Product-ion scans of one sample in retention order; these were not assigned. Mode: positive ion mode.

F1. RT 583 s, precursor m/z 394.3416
       m/e  INTENSITY
   134.096        218
   134.175         35
   187.013         29
   197.939         28
   251.165         31
   268.178         57
   314.201         26
   322.251        102
   323.253        102
   394.342        999

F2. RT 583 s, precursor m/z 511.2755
       m/e  INTENSITY
   107.079         61
   142.936        999
   143.129         59
   202.989         65
   209.115         87
   225.888         61
   235.081         63
   335.082         69
   358.194         62
   409.227         65

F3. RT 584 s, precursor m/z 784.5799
       m/e  INTENSITY
   125.128         38
   184.073         91
   201.021         46
   284.814         41
   372.285         40
   487.327         42
   597.500         38
   781.193         59
   782.167         57
   784.583        999

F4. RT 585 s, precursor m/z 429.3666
       m/e  INTENSITY
   149.094        126
   163.111        131
   165.089        999
   173.093         80
   177.088        209
   191.103        230
   205.119        176
   219.137         94
   233.148         77
   429.372         80

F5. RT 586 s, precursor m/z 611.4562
       m/e  INTENSITY
   283.262         83
   293.243         87
   301.211        141
   302.212        120
   315.230        124
   319.218        999
   320.224        184
   501.467         85
   609.349        142
   609.396         91

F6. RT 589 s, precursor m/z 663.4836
       m/e  INTENSITY
   421.262        172
   422.266         35
   558.439         19
   576.453        142
   577.456         41
   578.459         25
   594.503         26
   645.466         40
   646.473         20
   663.484        999

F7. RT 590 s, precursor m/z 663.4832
       m/e  INTENSITY
   131.084         38
   334.232         49
   403.249         35
   421.265        102
   422.261         33
   576.453        191
   577.453         71
   594.500        101
   645.481         35
   663.485        999

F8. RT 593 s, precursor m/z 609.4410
       m/e  INTENSITY
   252.263         70
   264.265        999
   265.265        117
   282.277        129
   283.280         34
   317.202        177
   318.205         73

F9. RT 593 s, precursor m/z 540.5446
       m/e  INTENSITY
   238.250         17
   250.251        146
   251.250         19
   252.260         14
   264.265         51
   265.269         17
   268.257         17
   282.280         31
   538.532         20
   540.544        999

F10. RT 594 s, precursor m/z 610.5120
       m/e  INTENSITY
   140.067         55
   162.915         57
   252.260         97
   264.264        999
   265.272        323
   282.275        178
   317.206        767
   318.216        111
   551.357         64
   551.418         60

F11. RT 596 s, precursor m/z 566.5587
       m/e  INTENSITY
   125.108         28
   264.262         33
   282.275         73
   296.296         33
   328.315         43
   342.783         28
   476.999         27
   564.445         35
   564.570         32
   566.558        999

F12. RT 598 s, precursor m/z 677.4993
       m/e  INTENSITY
   348.248         24
   418.274         14
   435.278        137
   436.284         47
   590.469        113
   591.472         47
   615.510         16
   659.486         39
   660.489         15
   677.500        999

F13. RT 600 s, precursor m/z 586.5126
       m/e  INTENSITY
   252.266         70
   264.265        999
   265.269        204
   282.276        171

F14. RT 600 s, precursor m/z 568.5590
       m/e  INTENSITY
   252.266        154
   264.265        586
   282.276        596
   283.279        163
   300.287        839
   301.288        171
   310.310        247
   328.317        191
   566.560        999
   568.561        353

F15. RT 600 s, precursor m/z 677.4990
       m/e  INTENSITY
   142.937         82
   185.884         53
   400.277         60
   417.270         68
   435.270        133
   436.288         71
   590.472        115
   608.495        247
   609.502        120
   677.499        999

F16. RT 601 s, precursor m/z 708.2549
       m/e  INTENSITY
   433.117         61
   651.200        109
   653.198         58
   667.231        999
   668.235        438
   668.725         57
   669.226        553
   670.235        140
   685.238         58
   687.235         54

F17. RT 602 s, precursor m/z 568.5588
       m/e  INTENSITY
   252.265        208
   264.268        320
   282.277        889
   283.275        215
   300.286        999
   310.302        249
   312.319        312
   328.317        245
   566.560        649
   568.563        392

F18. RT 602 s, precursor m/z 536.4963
       m/e  INTENSITY
   236.233         77
   250.250        110
   252.267         64
   262.249        999
   263.252        199
   264.265        395
   265.268         78
   280.260        124
   282.277         83
   518.484         42

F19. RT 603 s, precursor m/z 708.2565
       m/e  INTENSITY
   333.064         55
   435.112         58
   651.201        120
   652.210         58
   667.231        999
   668.234        351
   669.225        533
   670.223        167
   671.200        113
   685.242         96

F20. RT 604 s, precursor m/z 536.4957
       m/e  INTENSITY
   236.238         73
   250.248        175
   252.267        197
   253.268        102
   262.250        900
   263.251        267
   264.265        999
   265.268        227
   280.259        115
   282.277        274

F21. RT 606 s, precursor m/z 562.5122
       m/e  INTENSITY
   252.265         94
   262.248        153
   263.252         31
   264.265        999
   265.267        187
   282.275        164

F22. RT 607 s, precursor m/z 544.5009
       m/e  INTENSITY
   153.025         37
   203.170         37
   252.267         91
   262.243         42
   264.264        999
   265.267         90
   282.280        174
   399.320         39
   541.553        117
   542.556        110

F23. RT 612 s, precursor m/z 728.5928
       m/e  INTENSITY
   252.262        110
   264.264        999
   265.270        217
   266.276         79
   282.271         62
   292.296         45
   518.521         58
   532.538         48
   548.535        207
   712.591         63

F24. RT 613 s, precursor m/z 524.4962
       m/e  INTENSITY
   238.248        105
   239.253         31
   250.250        999
   251.254        185
   264.264        281
   265.269         62
   268.258        141
   282.277         43
   522.589         44

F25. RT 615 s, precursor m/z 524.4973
       m/e  INTENSITY
   238.252        116
   250.249        999
   251.253        228
   252.272         46
   256.255         34
   264.265        294
   265.267         41
   268.264        195
   283.278         46
   522.593        177

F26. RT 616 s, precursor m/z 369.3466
       m/e  INTENSITY
   109.099        291
   119.085        353
   133.099        264
   135.114        378
   147.115        999
   149.131        229
   161.130        704
   175.147        370
   215.176        220
   369.345        473

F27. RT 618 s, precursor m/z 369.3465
       m/e  INTENSITY
   105.068        312
   109.100        477
   119.084        334
   121.101        212
   133.100        257
   135.115        400
   147.115        999
   161.130        820
   175.146        311
   369.347        415

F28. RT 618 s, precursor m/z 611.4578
       m/e  INTENSITY
   218.131         45
   239.095         54
   264.266        200
   306.274         51
   331.219        545
   332.222        229
   333.235         70
   608.429         50
   609.361        100
   611.455        999

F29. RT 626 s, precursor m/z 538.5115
       m/e  INTENSITY
   252.265        101
   264.265        999
   265.269        184
   282.276        130
   283.282         41

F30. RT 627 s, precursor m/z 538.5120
       m/e  INTENSITY
   252.266        112
   264.265        999
   265.268        202
   282.276        141
   283.279         46

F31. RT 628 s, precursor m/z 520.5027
       m/e  INTENSITY
   170.188         34
   252.269         83
   253.263         31
   264.266        999
   265.271        201
   282.274        223
   283.273         31

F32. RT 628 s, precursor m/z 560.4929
       m/e  INTENSITY
   175.141         39
   204.977         53
   284.819         38
   298.122         41
   336.191         68
   499.369         38
   503.056         43
   539.528         40
   560.492        999

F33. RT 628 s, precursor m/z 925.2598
       m/e  INTENSITY
   223.060        320
   299.056        326
   355.064        999
   356.064        266
   359.023        440
   361.017        199
   371.096        278
   373.077        238
   429.082        335
   430.088        199

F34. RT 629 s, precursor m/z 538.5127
       m/e  INTENSITY
   252.265        111
   264.265        999
   265.268        186
   282.276        148
   283.279         33

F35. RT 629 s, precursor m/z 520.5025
       m/e  INTENSITY
   252.266        119
   256.261         30
   264.265        999
   265.268        148
   282.278        126

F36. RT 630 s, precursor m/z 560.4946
       m/e  INTENSITY
   163.144         36
   166.068         41
   223.130         51
   234.150         34
   264.266        201
   313.023         30
   417.362         39
   532.491         32
   558.457         39
   560.495        999

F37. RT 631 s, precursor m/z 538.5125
       m/e  INTENSITY
   252.266        113
   264.265        999
   265.268        185
   282.275        135

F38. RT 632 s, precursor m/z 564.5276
       m/e  INTENSITY
   252.265        105
   262.248        130
   263.253         37
   264.265        999
   265.268        175
   282.275        155

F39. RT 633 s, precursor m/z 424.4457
       m/e  INTENSITY
   102.091         22
   107.085         21
   172.166         35
   199.133         22
   200.200        157
   201.200         40
   228.230         51
   243.241         20
   340.350         30
   424.446        999

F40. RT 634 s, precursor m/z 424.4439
       m/e  INTENSITY
    81.067         86
   172.163        114
   198.993         53
   200.196        114
   228.228         60
   242.278         66
   293.130         68
   342.120         55
   422.217         62
   424.447        999

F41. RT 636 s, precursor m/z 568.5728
       m/e  INTENSITY
   173.080         54
   186.009         58
   263.254         62
   269.302         60
   282.277        101
   301.299         47
   310.306         49
   371.918         47
   565.339         44
   568.578        999

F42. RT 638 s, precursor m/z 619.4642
       m/e  INTENSITY
   331.944        109
   351.955        105
   393.967        147
   415.968        214
   455.983        178
   475.992        155
   477.984        340
   540.000        999
   558.008        451
   619.460        144

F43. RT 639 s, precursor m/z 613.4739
       m/e  INTENSITY
   135.120         62
   167.050         56
   176.061         56
   264.313         58
   265.273         58
   282.066         58
   300.281         65
   331.220        577
   332.221         80
   613.474        999

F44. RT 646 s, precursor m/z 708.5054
       m/e  INTENSITY
   439.198        242
   495.259        999
   496.260        315
   551.322        890
   552.325        244
   553.328         88
   607.383        951
   608.387        232
   663.446        462
   664.445        292

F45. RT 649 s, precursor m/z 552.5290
       m/e  INTENSITY
   250.246        294
   251.250        129
   252.258         94
   264.267        542
   265.268         71
   266.275         72
   270.318         81
   278.280         94
   450.019         76
   550.622        999

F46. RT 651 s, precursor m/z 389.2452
       m/e  INTENSITY
   138.902         58
   154.975         64
   229.070         65
   330.200         52
   331.205         99
   333.193         62
   347.209         57
   387.192         84
   387.232        178
   389.245        999

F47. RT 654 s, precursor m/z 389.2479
       m/e  INTENSITY
   159.044         61
   181.183         55
   220.128         60
   387.232        108
   387.265        123
   387.295         86
   389.244        999

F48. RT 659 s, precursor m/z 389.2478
       m/e  INTENSITY
   119.046         53
   203.046         44
   204.057         41
   231.113         71
   329.207         39
   387.191         61
   387.226        137
   387.268         93
   387.300         52
   389.247        999

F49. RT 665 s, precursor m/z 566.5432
       m/e  INTENSITY
   252.266        127
   264.265        999
   265.266        154
   266.273         41
   282.276        236
   292.296         40
   310.306         36
   342.315         32
   441.822         30

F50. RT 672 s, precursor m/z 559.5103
       m/e  INTENSITY
   123.040         10
   197.975         10
   219.034         10
   223.875         11
   325.003          9
   368.169         12
   377.011          9
   453.267          9
   557.497          9
   559.512        999

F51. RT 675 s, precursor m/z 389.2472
       m/e  INTENSITY
   149.025         67
   155.082         66
   162.056         72
   181.095         60
   288.143         64
   317.245         75
   333.165         59
   341.195         92
   387.263        269
   389.251        999

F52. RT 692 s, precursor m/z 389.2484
       m/e  INTENSITY
   134.983         60
   149.024         52
   162.045         64
   205.039         75
   224.044         54
   237.019         67
   364.100         60
   387.229        179
   387.266        241
   389.248        999

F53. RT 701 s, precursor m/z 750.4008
       m/e  INTENSITY
   693.341         35
   709.376        999
   710.382        444
   711.376        548
   712.376        155

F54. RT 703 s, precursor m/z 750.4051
       m/e  INTENSITY
   160.137         38
   167.133         44
   217.083         47
   230.918         42
   365.252         46
   693.350         52
   709.376        999
   710.380        465
   711.369        336
   712.378         96

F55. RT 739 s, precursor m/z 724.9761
       m/e  INTENSITY
   582.015         68
   602.025         59
   681.955        103
   683.948        180
   685.943         54
   701.963        999
   702.964        155
   703.959        399
   704.955         46
   711.961        165

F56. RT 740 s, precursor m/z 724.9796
       m/e  INTENSITY
   582.016        107
   602.019         69
   681.955        115
   683.952        247
   701.960        999
   702.962        134
   703.961        400
   704.956         50
   711.962         95
   713.951         82

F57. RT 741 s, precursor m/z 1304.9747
       m/e  INTENSITY
   683.949        191
   685.946         79
   701.962        999
   702.964        190
   703.961        399
   704.967         46
   711.949        105
  1304.971        163

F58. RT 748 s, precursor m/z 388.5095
       m/e  INTENSITY
   115.958        408
   133.969        999
   151.979        454
   204.971        145
   228.973        130
   269.934        142
   277.969        138
   331.958        163
   353.957        183
   373.963        195

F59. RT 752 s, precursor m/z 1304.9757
       m/e  INTENSITY
   683.950        166
   684.956         45
   685.955         87
   701.961        999
   702.962        107
   703.961        414
   704.965         78
   711.954        115
   713.958         45
  1304.968        154

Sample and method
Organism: Mus musculus
Mass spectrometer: impact
This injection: extract: methanol-water (1:1); method: C18 RP-UHPLC, Bruker Maxis Impact, positive ESI; health: healthy; material: caecum tissue
Dataset: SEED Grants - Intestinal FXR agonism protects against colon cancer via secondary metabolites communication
